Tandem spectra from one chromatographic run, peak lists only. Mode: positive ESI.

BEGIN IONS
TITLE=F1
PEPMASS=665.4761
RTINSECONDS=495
195.0991 77
219.0979 199
259.1316 67
261.1509 56
285.1512 62
327.2259 85
335.2165 393
336.2300 61
343.2577 217
353.2398 71
357.1998 57
359.2176 415
360.2201 53
361.2276 132
383.2150 213
384.2159 126
385.2320 63
662.4569 58
663.3152 54
663.4551 929
663.5920 50
665.4738 999
END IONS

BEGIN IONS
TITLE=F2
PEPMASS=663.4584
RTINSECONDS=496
219.0990 221
285.1415 60
327.0807 130
327.2245 67
335.2192 185
341.2003 90
343.2465 91
353.2307 65
357.1948 64
359.1535 71
359.2163 549
360.2211 154
361.2271 140
381.2090 121
383.2151 321
384.2122 93
385.2279 60
385.2508 72
660.5515 58
661.4398 242
661.6077 84
663.4585 999
END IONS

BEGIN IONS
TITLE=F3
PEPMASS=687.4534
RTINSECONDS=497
124.9970 19
184.0082 30
184.0730 999
185.0769 54
219.1046 21
267.1205 17
287.1515 17
344.2554 17
349.0583 72
350.0641 36
359.2172 121
360.3216 20
381.2006 43
383.2132 50
385.2332 112
405.2259 17
407.2344 26
552.4385 23
684.4991 26
685.4540 56
685.6219 21
687.4620 165
END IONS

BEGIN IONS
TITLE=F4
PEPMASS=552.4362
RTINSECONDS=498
168.1488 67
208.1786 135
208.2086 490
209.2056 114
222.2201 431
223.2259 115
226.2084 93
236.2452 46
264.2226 69
264.2637 304
265.2537 72
265.2870 48
278.2919 69
282.2796 92
490.4854 50
532.5505 48
534.5356 45
549.4424 52
550.4285 84
550.4845 196
550.5338 390
552.4388 999
END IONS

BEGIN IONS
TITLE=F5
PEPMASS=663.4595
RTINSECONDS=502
184.0780 169
247.1154 68
259.1281 125
264.2738 89
327.2103 90
335.2041 137
341.2148 82
357.2060 112
359.1615 84
359.2186 680
360.2293 112
361.2343 85
381.2026 146
383.2227 250
385.2345 369
386.2432 102
660.4641 149
660.5878 80
661.3702 97
661.4424 190
661.5799 160
663.4615 999
END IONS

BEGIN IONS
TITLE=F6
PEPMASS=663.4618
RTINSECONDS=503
263.1803 80
264.2389 111
264.2683 387
265.2687 116
280.2635 84
341.2084 98
357.1977 256
359.2173 448
381.1990 239
383.2140 428
384.1940 75
385.1846 90
385.2328 292
386.2297 75
502.5026 250
520.5003 154
660.4351 106
660.4885 151
660.5782 97
661.4566 306
661.5668 304
663.4598 999
END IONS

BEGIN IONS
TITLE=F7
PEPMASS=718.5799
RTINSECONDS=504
125.0008 25
184.0726 999
185.0768 35
252.2609 23
256.2593 83
264.2657 170
265.2512 89
266.2632 21
282.2789 329
283.2839 67
300.2881 309
301.2930 53
318.2968 186
319.3017 44
520.5067 90
521.5143 41
538.5157 542
539.5191 216
540.5316 35
556.5202 154
557.5311 77
715.5006 33
END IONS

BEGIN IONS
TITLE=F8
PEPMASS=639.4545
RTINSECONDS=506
219.0964 102
252.1938 85
252.2079 86
253.2113 66
257.1111 184
259.1303 147
327.2204 83
335.2166 82
339.1888 115
357.1980 716
358.1558 67
358.2049 168
359.2173 705
360.2205 165
361.2438 83
383.2183 74
385.2312 82
623.4641 68
636.5925 79
637.4496 166
637.5995 206
639.4592 999
END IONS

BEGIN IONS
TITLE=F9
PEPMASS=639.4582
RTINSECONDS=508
179.0676 85
205.0909 58
217.0843 58
252.2025 91
257.1073 111
259.1289 101
327.2238 126
335.2177 78
341.2101 66
357.2008 599
358.2042 82
359.1661 74
359.2147 602
360.2120 69
361.2335 74
383.2180 72
385.2264 87
621.4404 70
636.5600 102
637.4302 178
637.5995 118
639.4587 999
END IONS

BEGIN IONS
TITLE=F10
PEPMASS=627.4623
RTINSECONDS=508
195.1000 510
249.1454 129
289.1779 185
303.2121 103
317.1725 125
331.2183 150
347.2178 794
348.2440 142
349.2329 515
350.2324 129
357.1958 131
359.2134 189
360.2165 93
371.2244 191
375.2203 96
624.4338 129
624.4744 95
624.5507 109
625.3691 93
625.4501 187
625.5613 110
627.4591 999
END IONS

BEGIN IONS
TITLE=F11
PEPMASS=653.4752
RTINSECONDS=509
219.0979 59
249.1466 355
250.1466 50
317.2086 69
327.2294 163
328.2217 28
347.2170 51
348.2083 32
349.2325 999
350.1849 30
350.2348 128
351.2426 41
371.2255 73
372.2195 26
373.2301 67
375.2168 96
650.4816 36
650.5951 29
651.3563 28
651.4585 258
651.6041 27
653.4778 400
END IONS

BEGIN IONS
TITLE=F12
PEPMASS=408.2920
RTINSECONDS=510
98.1008 29
120.0853 29
126.0377 999
127.0349 64
128.0326 55
135.0069 27
146.0892 23
161.0804 33
184.0752 22
187.1533 31
268.2975 27
345.2012 23
362.3255 30
405.3282 24
405.3760 70
406.3235 30
406.3933 128
408.2913 433
END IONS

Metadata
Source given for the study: animalia
Mass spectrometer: maXis
Preparation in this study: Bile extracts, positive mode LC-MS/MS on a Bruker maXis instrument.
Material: bile
Method: positive mode LC-MS/MS, maXis
Study: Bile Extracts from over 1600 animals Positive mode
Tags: Bile Acids, Animals, Bile Salts
